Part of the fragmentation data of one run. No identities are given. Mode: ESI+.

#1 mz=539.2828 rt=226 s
peak_mz    Abundance
---------------------
148.004    9999
520.267    5032
484.244    2757
539.276    2551
413.266    2482
502.270    2447
414.276    2102
395.248    1862
223.141    1792
149.005    1448
337.256    1413
188.121    1345
483.304    1241
366.157    1138
372.101    1138
396.261    1138
463.059    1069
490.750    1069

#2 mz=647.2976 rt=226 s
peak_mz    Abundance
---------------------
554.248    9999
555.248    3479
536.234    1803
572.246    1285
500.216    1056
518.219    769
644.014    769
501.220    712
473.330    586
519.231    586
556.243    574
588.600    574
537.229    413
581.325    413
216.806    379
529.549    379
603.591    379
170.083    356

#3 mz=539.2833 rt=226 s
peak_mz    Abundance
---------------------
148.005    9999
484.251    9682
539.278    9634
520.271    8526
413.269    7472
502.256    5895
395.258    5577
521.284    4317
485.246    2843
130.978    2631
486.236    2473
537.238    1843
503.274    1789
159.090    1736
532.293    1684
127.112    1632
271.954    1632
331.038    1632

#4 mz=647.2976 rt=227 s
peak_mz    Abundance
---------------------
554.243    9999
555.254    2839
536.237    1554
572.261    1378
556.237    1357
573.249    1057
537.239    943
644.004    860
385.125    705
555.176    663
558.224    663
554.151    653
500.215    560
501.217    560
519.228    497
204.088    414
518.221    414
103.078    404

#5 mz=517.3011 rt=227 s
peak_mz    Abundance
---------------------
462.267    9999
337.252    3178
480.276    3154
463.269    2517
126.022    1606
464.269    1238
319.244    1232
498.288    1146
208.065    961
481.279    928
199.147    855
227.141    785
209.131    609
213.164    528
185.133    428
338.258    425
157.101    422
211.144    419

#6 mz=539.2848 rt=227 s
peak_mz    Abundance
---------------------
148.005    9999
484.247    5742
502.263    4521
539.285    3884
359.237    3298
520.267    2847
413.274    2420
414.268    1915
503.262    1250
485.259    1224
140.074    1197
521.271    1170
522.268    1170
486.230    1144
536.226    1144
423.189    1064
145.033    957
484.201    957

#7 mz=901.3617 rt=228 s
peak_mz    Abundance
---------------------
901.365    9999
887.343    1443
899.335    1286
434.179    799
560.269    663
290.046    624
640.696    624
668.020    624
470.173    604
591.700    604
435.198    565
554.237    565
848.935    565
486.224    526
346.073    507
488.294    507
524.736    507
687.030    507

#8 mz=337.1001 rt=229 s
peak_mz    Abundance
---------------------
337.105    9999
335.214    747
264.072    723
305.113    674
196.854    626
268.041    602
243.143    578
279.000    578
277.138    554
306.139    554
217.128    506
254.841    506
259.118    458
116.075    434
150.997    434
333.898    434
131.001    385
195.013    385

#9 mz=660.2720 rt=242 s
peak_mz    Abundance
---------------------
660.273    9999
488.263    4375
586.232    4096
568.223    3369
506.279    2951
470.254    2812
570.589    2257
452.244    1979
489.271    1841
550.213    1632
587.223    1632
471.229    1597
569.215    1493
453.251    1459
569.479    1423
355.100    1389
614.197    1250
471.266    1215

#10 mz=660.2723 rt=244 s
peak_mz    Abundance
---------------------
470.261    9999
568.228    7748
586.228    6303
660.270    5883
550.215    4502
488.269    3313
587.240    3086
452.239    2121
506.277    1832
588.238    1800
648.349    1800
489.264    1704
177.053    1608
470.082    1350
624.180    1254
571.219    1222
395.216    1189
471.268    1189

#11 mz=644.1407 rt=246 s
peak_mz    Abundance
---------------------
89.059     9999
133.087    6801
177.112    3217
221.137    2661
102.068    2296
87.042     2168
243.152    2016
155.099    1588
146.092    1330
124.080    1244
329.172    1180
134.088    1094
168.109    1073
142.032    1030
199.118    987
219.114    965
251.072    901
169.018    858

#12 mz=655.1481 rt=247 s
peak_mz    Abundance
---------------------
133.086    9999
89.060     7719
102.068    5043
221.140    3842
124.083    3813
177.110    3484
212.133    2912
113.060    2793
199.122    2252
146.095    2071
327.205    2042
204.087    1861
243.155    1861
265.156    1861
155.098    1832
585.120    1621
177.076    1532
90.062     1321

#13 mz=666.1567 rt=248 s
peak_mz    Abundance
---------------------
177.114    9999
133.087    6030
89.061     5454
622.035    4182
144.077    3696
124.079    3667
168.109    3425
155.101    2636
504.260    2546
102.068    1697
553.235    1697
166.090    1394
190.124    1394
243.147    1394
353.214    1394
309.207    1302
205.770    1243
221.138    1212

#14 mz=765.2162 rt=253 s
peak_mz    Abundance
---------------------
133.086    9999
177.113    9467
89.060     8056
221.139    7485
87.046     4213
124.082    4028
113.060    2780
102.066    2434
146.092    2413
168.104    1697
175.102    1595
117.091    1554
243.152    1493
309.193    1432
265.165    1329
190.119    1288
155.100    1227
763.692    1022

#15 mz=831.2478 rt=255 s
peak_mz    Abundance
---------------------
133.086    9999
89.060     7973
177.111    4934
146.094    2810
155.097    2754
221.138    2676
199.125    2561
117.089    2467
265.164    2275
80.054     1644
243.147    1434
617.359    1377
829.015    1357
168.097    1280
134.088    1166
124.080    1070
245.143    1052
199.095    1033

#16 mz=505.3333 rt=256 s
peak_mz    Abundance
---------------------
505.333    9999
133.085    2356
144.078    2038
89.059     1733
177.109    1477
102.069    1440
146.094    1330
166.091    1245
188.102    1172
251.083    1037
210.117    940
124.080    903
277.097    891
233.069    879
192.091    781
117.093    757
80.053     745
161.063    745

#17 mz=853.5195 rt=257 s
peak_mz    Abundance
---------------------
133.085    9999
265.164    5776
89.058     5449
177.111    5307
102.067    4550
124.081    3962
221.136    3654
199.116    3042
155.098    2217
87.043     2052
146.093    2029
159.101    2004
190.124    2004
243.148    1368
257.157    1321
175.099    1273
254.150    1179
851.986    1132

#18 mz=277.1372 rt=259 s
peak_mz    Abundance
---------------------
277.141    9999
93.022     1101
206.096    952
255.117    952
216.113    774
275.003    744
231.090    714
251.009    714
252.965    714
208.052    685
160.948    625
235.050    595
253.948    595
149.008    536
246.110    536
261.149    536
131.002    506
193.041    506

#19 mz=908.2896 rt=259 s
peak_mz    Abundance
---------------------
133.085    9999
87.042     5595
89.059     5375
102.068    3008
177.110    2744
124.081    2700
265.162    1925
221.132    1261
287.176    1194
212.129    1172
292.823    1106
190.119    1040
636.713    1040
155.096    1017
603.856    995
902.536    973
117.088    951
601.940    951

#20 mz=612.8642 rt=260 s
peak_mz    Abundance
---------------------
133.084    9999
89.059     9423
177.110    6284
124.079    4106
146.092    3086
102.066    3078
221.135    2820
155.097    2651
199.122    2492
80.054     1695
168.104    1647
87.042     1522
265.158    1056
210.112    861
188.101    854
117.089    746
190.117    727
131.069    687

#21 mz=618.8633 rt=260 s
peak_mz    Abundance
---------------------
133.084    9999
89.058     8451
177.110    6655
124.079    4306
102.066    3615
146.092    3476
221.134    2524
199.123    1787
155.097    1782
80.054     1710
168.105    1481
87.043     1422
210.111    1081
188.103    1030
265.162    1020
539.994    921
117.089    882
144.075    868

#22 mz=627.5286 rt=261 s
peak_mz    Abundance
---------------------
133.083    9999
89.058     7821
177.109    6323
146.092    3547
124.079    3457
102.066    3261
221.134    2429
155.097    2176
168.105    2010
199.122    1739
80.054     1598
87.043     1503
188.100    1286
117.089    1222
144.075    1164
243.147    1161
166.088    1097
265.160    951

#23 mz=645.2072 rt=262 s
peak_mz    Abundance
---------------------
133.083    9999
89.058     9179
177.109    5620
102.066    4084
124.079    3462
146.091    3008
80.053     2431
221.133    2287
155.096    2191
87.043     2052
199.122    2009
117.089    1400
166.087    1316
168.102    1308
243.146    1061
144.072    918
232.124    882
188.100    859

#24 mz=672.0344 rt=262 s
peak_mz    Abundance
---------------------
89.058     9999
133.083    8236
177.108    5922
166.087    4052
221.136    2849
87.043     2754
117.089    2546
144.073    2392
199.120    2314
210.112    2091
232.123    2065
155.097    1850
672.032    1833
146.092    1825
243.143    1764
124.079    1747
188.101    1747
80.054     1506

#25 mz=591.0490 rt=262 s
peak_mz    Abundance
---------------------
133.084    9999
89.059     7670
177.110    5165
124.079    3840
102.066    3073
146.092    2512
87.043     2131
188.100    2051
80.053     2044
221.135    1870
144.075    1764
166.088    1677
210.114    1489
168.105    1202
117.091    1169
155.097    1082
232.125    1069
199.118    902

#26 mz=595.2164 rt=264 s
peak_mz    Abundance
---------------------
133.084    9999
89.059     7494
177.109    5912
102.067    4602
80.053     3879
146.092    3740
124.079    3501
155.098    2527
87.043     1976
199.122    1665
221.134    1445
175.093    1300
168.105    1286
188.098    1247
210.115    1034
166.088    961
193.108    815
265.161    776

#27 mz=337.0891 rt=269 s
peak_mz    Abundance
---------------------
262.915    9999
313.026    8181
234.112    7726
269.018    7726
323.138    7726
178.012    7501
218.984    7272
306.308    7272
296.016    7047
282.062    6592
134.108    5683
295.054    5683
274.127    5454
217.009    5000
227.173    4774
241.100    4774
213.049    4545
262.999    4545

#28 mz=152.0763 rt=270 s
peak_mz    Abundance
---------------------
129.059    9999
150.074    4531
138.064    2761
109.048    2209
137.034    1988
152.077    1767
120.053    1658
114.037    1603
102.022    1546
99.033     1437
115.049    1437
137.054    1437
138.018    1380
146.964    1380
141.067    1326
124.004    1215
134.872    939

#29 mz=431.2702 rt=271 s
peak_mz    Abundance
---------------------
431.271    9999
415.301    261
238.922    204
355.277    204
151.012    199
339.267    199
414.295    199
429.291    180
248.982    176
356.255    176
249.065    157
203.076    152
293.223    147
83.082     142
320.100    142
354.245    142
403.757    142
121.103    133

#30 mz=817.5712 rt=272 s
peak_mz    Abundance
---------------------
355.258    9999
373.268    4406
356.262    2230
374.273    1511
817.572    1351
337.247    685
227.175    602
245.148    583
199.148    491
357.265    486
799.563    389
391.281    379
261.186    374
255.205    335
187.145    296
800.564    296
338.241    248
241.187    238

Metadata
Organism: Homo sapiens
Mass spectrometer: impact
Time: day 18
Extract: ethanol-water (9:1)
Clinical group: healthy
Material: feces
Method: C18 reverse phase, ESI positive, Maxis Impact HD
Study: Malawi Legume Study
Accession: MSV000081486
